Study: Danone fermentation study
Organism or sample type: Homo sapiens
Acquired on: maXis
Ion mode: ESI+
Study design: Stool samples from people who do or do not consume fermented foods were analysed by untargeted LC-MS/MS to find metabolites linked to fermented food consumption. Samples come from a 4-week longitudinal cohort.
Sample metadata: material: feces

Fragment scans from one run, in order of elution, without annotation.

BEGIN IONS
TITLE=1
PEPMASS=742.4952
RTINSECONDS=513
87.0438 7
99.0815 9
115.0731 13
117.0888 16
186.1227 9
233.1741 9
273.1851 11
325.2162 9
337.1043 7
389.2466 7
447.2926 8
505.3369 11
564.3839 7
679.4671 9
719.4985 7
719.9930 10
737.4871 7
737.5231 8
739.4785 10
740.0269 23
740.5254 27
742.4987 100
END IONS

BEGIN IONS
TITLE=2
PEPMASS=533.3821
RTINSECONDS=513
99.0728 4
117.0895 4
159.1416 5
162.9674 5
186.1272 4
197.0882 4
247.8501 7
249.1137 4
250.1600 4
281.3040 5
282.2488 5
282.2766 10
299.3044 4
300.8079 4
331.2330 6
337.0996 4
477.4132 4
531.2781 4
531.3120 6
531.3416 5
531.3815 14
533.3790 100
END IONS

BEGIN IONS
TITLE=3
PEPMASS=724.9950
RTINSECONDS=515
87.0101 11
87.0443 60
99.0795 30
117.0922 32
145.0829 19
166.1284 12
175.1317 38
176.1396 12
229.1378 15
231.1627 15
233.1736 14
337.1025 19
361.2805 16
364.2650 16
365.1337 20
515.3223 11
704.4716 23
722.5200 18
722.6033 11
723.0221 15
723.4852 18
724.9947 100
END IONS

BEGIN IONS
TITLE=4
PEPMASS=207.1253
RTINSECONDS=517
83.0610 10
84.0345 3
84.0599 3
124.0770 6
124.0939 6
125.0698 2
148.0843 17
150.0610 3
153.0982 3
165.1123 86
166.0971 25
166.1208 3
167.0981 3
168.0661 2
207.1233 100
END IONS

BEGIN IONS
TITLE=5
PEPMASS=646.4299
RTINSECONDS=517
85.9960 6
89.0609 5
99.0806 10
101.0700 7
101.0974 6
206.1424 13
214.0615 6
235.1583 15
243.8519 6
264.1810 8
293.2019 8
333.1954 5
337.0658 6
337.1049 100
344.2356 5
365.1366 6
509.3765 6
599.5925 5
643.9531 26
644.4409 25
644.4904 6
646.4241 97
END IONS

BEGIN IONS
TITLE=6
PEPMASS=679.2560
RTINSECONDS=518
117.0906 4
261.1072 3
336.9696 2
337.1021 42
338.1104 9
339.1099 2
365.0890 3
365.1355 100
366.1353 23
367.1433 4
677.4118 8
677.5022 2
END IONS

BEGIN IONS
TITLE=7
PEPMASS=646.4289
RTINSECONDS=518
117.0919 5
139.0827 4
157.1208 8
158.1219 6
217.1757 3
270.1939 3
335.2103 3
337.1041 59
338.1141 6
341.1271 3
365.1308 3
383.2164 3
477.3509 5
506.5085 4
565.3824 3
588.0690 3
643.3894 4
643.4716 6
643.9511 7
644.3298 3
644.4540 9
646.4261 100
END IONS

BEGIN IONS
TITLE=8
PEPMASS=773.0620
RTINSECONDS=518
81.0311 28
99.0811 26
101.0961 22
115.0744 24
117.0904 100
157.1210 25
175.1340 46
185.1171 22
186.1228 64
215.1443 49
244.1655 54
273.1872 61
302.2089 27
331.2285 28
389.2513 37
447.2962 26
505.3334 28
563.3810 51
621.4137 31
679.4628 37
737.4984 26
771.5150 56
END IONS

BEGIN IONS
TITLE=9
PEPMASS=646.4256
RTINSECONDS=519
95.0866 4
157.1217 4
166.1306 4
206.1392 10
215.1641 5
233.1804 4
235.1617 5
331.2444 4
333.2097 4
337.1034 62
351.2263 5
365.1389 4
371.2488 4
481.3417 4
492.1428 6
623.9272 4
643.4513 4
643.5110 5
643.9476 18
644.3913 11
644.4524 21
646.4290 100
END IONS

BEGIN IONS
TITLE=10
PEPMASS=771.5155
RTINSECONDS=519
87.0444 17
101.0955 22
115.0764 20
117.0895 58
157.1195 29
175.1329 35
186.1249 24
233.1751 52
244.1647 40
291.2172 20
302.2124 21
387.2358 23
389.2537 24
447.2900 25
505.3295 22
563.3779 29
679.4578 24
680.4744 17
737.5070 22
769.0370 35
769.5430 23
771.5115 100
END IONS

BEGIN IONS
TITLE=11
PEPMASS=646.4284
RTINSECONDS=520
81.0315 12
87.0422 6
88.0476 6
157.1231 5
175.1345 6
204.0689 5
206.1426 5
207.1384 5
215.1687 5
233.1660 6
235.0623 5
287.1620 5
337.1056 100
365.1292 11
477.3573 6
623.4190 9
643.4687 8
643.6297 5
643.9489 32
644.4118 9
644.4581 14
646.4255 71
END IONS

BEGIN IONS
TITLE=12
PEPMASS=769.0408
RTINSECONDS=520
81.0293 32
87.0422 62
99.0793 32
108.0826 28
117.0896 87
157.1239 19
175.1072 23
175.1320 44
204.1512 29
229.1369 19
233.1726 70
234.1797 37
289.2025 17
291.7180 41
417.2525 24
426.3205 23
563.3743 27
737.4936 18
748.4946 23
765.5082 30
766.5002 19
769.0366 100
END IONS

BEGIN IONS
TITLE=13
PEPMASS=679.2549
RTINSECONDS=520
81.0312 2
87.0446 3
99.0776 2
117.0921 5
223.8944 2
243.0954 3
337.1039 59
338.1096 8
365.0679 3
365.1363 100
366.1406 22
367.1451 4
554.3575 2
664.6305 3
675.4732 2
677.4126 7
677.4633 7
END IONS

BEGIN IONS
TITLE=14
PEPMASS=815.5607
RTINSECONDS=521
87.0455 2
99.0786 3
117.0908 11
119.0864 2
175.1334 5
177.1105 2
233.1763 5
253.2723 2
255.1557 4
291.2375 2
331.2127 2
337.1028 7
563.3770 3
679.4761 3
804.5603 3
811.4756 4
812.0694 2
812.5076 2
812.5658 3
813.0806 15
813.5867 20
815.5616 100
END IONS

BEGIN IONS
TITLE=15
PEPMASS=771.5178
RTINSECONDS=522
81.0301 5
87.0459 11
99.0808 5
115.0763 6
117.0902 15
175.1349 5
185.1170 4
186.1218 5
215.1481 3
229.1423 6
273.1876 7
313.1956 6
429.2805 4
447.2822 7
621.4192 4
680.4643 4
748.5255 7
749.0012 7
768.5161 6
769.0437 14
769.5456 16
771.5162 100
END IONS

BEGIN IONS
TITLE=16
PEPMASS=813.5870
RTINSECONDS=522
99.0809 17
117.0911 72
175.1168 21
186.1206 20
256.9523 17
260.9999 18
337.1022 21
371.2341 17
447.3019 30
563.3994 16
621.4202 25
680.4704 19
737.5198 18
738.5035 24
804.5742 24
809.4684 35
810.4733 21
811.0984 18
811.5324 21
811.6151 20
811.9964 19
813.5933 100
END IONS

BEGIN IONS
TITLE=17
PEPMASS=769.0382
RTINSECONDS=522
87.0431 57
99.0844 19
101.0690 22
101.0955 28
117.0905 18
157.1168 21
175.1332 18
186.1243 21
229.1420 16
258.1592 26
273.1874 27
316.2079 19
337.1035 30
371.2381 19
389.2581 15
417.2410 21
561.3510 17
621.4280 16
679.4559 30
748.5090 65
749.0131 25
769.0440 100
END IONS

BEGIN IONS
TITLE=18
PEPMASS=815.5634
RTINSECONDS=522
87.0443 2
117.0901 4
175.1334 3
186.1265 2
215.1446 2
233.1737 2
244.1660 1
273.1861 4
302.2103 1
302.7055 1
337.0966 1
365.1332 2
621.4249 2
727.4307 2
804.5765 3
805.0724 2
812.0734 1
812.5520 2
813.0857 16
813.5043 1
813.5860 19
815.5626 100
END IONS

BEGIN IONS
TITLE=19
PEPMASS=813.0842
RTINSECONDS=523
87.0450 9
117.0904 39
175.1327 26
244.1659 14
273.1883 15
337.1011 12
447.2757 6
497.3253 18
498.3293 9
563.3773 13
619.4166 7
621.4131 10
679.4451 6
679.4729 10
795.5431 9
804.5756 10
805.0690 7
809.4634 11
810.4576 8
810.6055 19
811.1077 21
813.0829 100
END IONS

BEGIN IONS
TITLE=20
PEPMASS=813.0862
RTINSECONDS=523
81.0312 13
117.0918 35
175.1338 24
215.1460 10
233.1732 10
244.1664 10
273.1906 14
291.2207 7
302.2074 9
313.1990 12
389.2614 13
447.2850 16
503.3164 7
505.3327 22
563.3759 11
621.4258 11
679.4630 11
737.4981 16
795.5471 10
805.0637 7
810.5993 12
813.0833 100
END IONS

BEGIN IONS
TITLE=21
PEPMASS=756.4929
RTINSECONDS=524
87.0450 17
99.0804 2
115.0744 3
117.0899 4
200.1197 4
203.1292 4
229.1411 3
233.1703 2
258.1646 3
287.1832 6
337.1024 8
621.4227 2
719.4925 4
733.4873 3
733.9905 4
752.5305 2
753.4818 2
753.9185 2
754.0169 28
754.5125 25
754.8547 2
756.4928 100
END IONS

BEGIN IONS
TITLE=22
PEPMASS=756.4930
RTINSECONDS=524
81.0316 7
87.0439 26
88.0466 3
117.0904 5
145.0851 2
200.1206 4
203.1275 3
233.1693 3
258.1584 2
287.1814 2
337.1041 12
338.1082 3
365.1411 3
561.3641 3
704.9717 3
733.4892 8
733.9946 4
752.5378 3
753.5602 4
754.0134 41
754.5184 29
756.4942 100
END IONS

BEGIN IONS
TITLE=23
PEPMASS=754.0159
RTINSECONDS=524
81.0313 6
87.0448 81
115.0756 7
117.0901 16
203.1295 10
215.1569 7
258.1646 8
287.1841 8
337.1036 27
338.1067 15
365.1277 8
417.2426 8
457.2668 7
458.2838 7
733.4950 24
734.5045 9
735.4933 7
750.4975 7
751.4622 11
751.5370 40
752.0454 28
754.0194 100
END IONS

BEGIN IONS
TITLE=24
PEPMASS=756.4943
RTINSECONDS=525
81.0296 3
87.0446 17
115.0776 2
117.0906 3
200.1194 3
229.1448 3
258.1589 1
287.1880 3
337.1032 10
365.1362 2
417.2465 3
705.4724 1
719.4992 2
733.4905 6
733.9851 2
734.5015 3
734.9870 2
753.4948 2
754.0204 38
754.5170 33
754.6735 2
756.4951 100
END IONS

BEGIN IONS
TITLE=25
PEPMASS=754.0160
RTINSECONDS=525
81.0303 8
87.0434 59
115.0727 6
145.0828 7
175.1387 10
200.1235 7
203.1255 23
229.1427 14
291.2122 8
337.1037 17
365.1314 7
374.2455 7
457.2714 7
649.4203 6
733.4908 18
734.0059 13
734.4922 9
750.8479 7
751.4532 13
751.5453 32
752.0400 22
754.0198 100
END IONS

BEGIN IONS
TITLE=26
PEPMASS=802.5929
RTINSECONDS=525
81.0308 19
99.0810 29
101.0946 19
115.0745 28
117.0904 100
175.1320 40
186.1230 48
215.1446 40
233.1741 44
244.1658 51
273.1864 32
291.2168 19
302.2095 26
302.7115 16
331.2267 27
389.2532 34
447.2930 38
505.3366 39
563.3808 25
621.4152 34
679.4609 30
737.5004 22
END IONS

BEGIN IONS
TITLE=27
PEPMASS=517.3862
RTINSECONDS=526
129.0894 3
178.9925 3
188.0644 4
195.1256 3
197.1376 3
217.0467 4
225.2197 4
233.1145 35
234.1176 6
235.1073 3
235.1324 17
236.1257 3
251.1202 3
347.1382 4
350.0042 3
456.7367 3
463.4311 4
471.9821 3
497.4006 3
515.3104 6
515.3596 26
517.3887 100
END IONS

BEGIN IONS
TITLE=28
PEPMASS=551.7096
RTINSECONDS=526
80.9489 5
117.0931 7
142.0556 6
157.1016 8
163.9624 5
273.1861 5
282.2840 7
291.2138 5
296.2527 12
298.3479 7
299.3094 6
313.1956 4
313.2836 14
325.2212 5
331.2227 5
336.8842 8
506.9510 5
548.3968 13
549.4225 12
549.6972 4
551.7089 100
END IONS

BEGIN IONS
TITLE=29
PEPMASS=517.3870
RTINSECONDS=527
81.0687 7
82.9601 7
101.0715 5
117.0917 7
151.0321 7
161.1314 5
167.1476 6
203.0272 5
231.1003 8
233.1153 37
234.1201 6
235.1271 58
236.1464 5
292.8275 5
295.0309 5
336.1240 5
350.2434 5
487.7795 5
515.2501 7
515.3541 65
515.4448 9
517.3885 100
END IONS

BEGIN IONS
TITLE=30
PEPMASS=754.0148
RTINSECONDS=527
87.0442 59
117.0890 6
200.1187 6
229.1447 8
233.1719 7
258.1576 9
287.1923 7
337.1030 28
338.1060 7
365.1397 10
609.5184 7
675.4533 7
711.0031 6
733.4875 10
733.9814 8
734.5020 15
750.5474 10
751.4414 7
751.4868 10
751.5352 26
752.0352 17
754.0170 100
END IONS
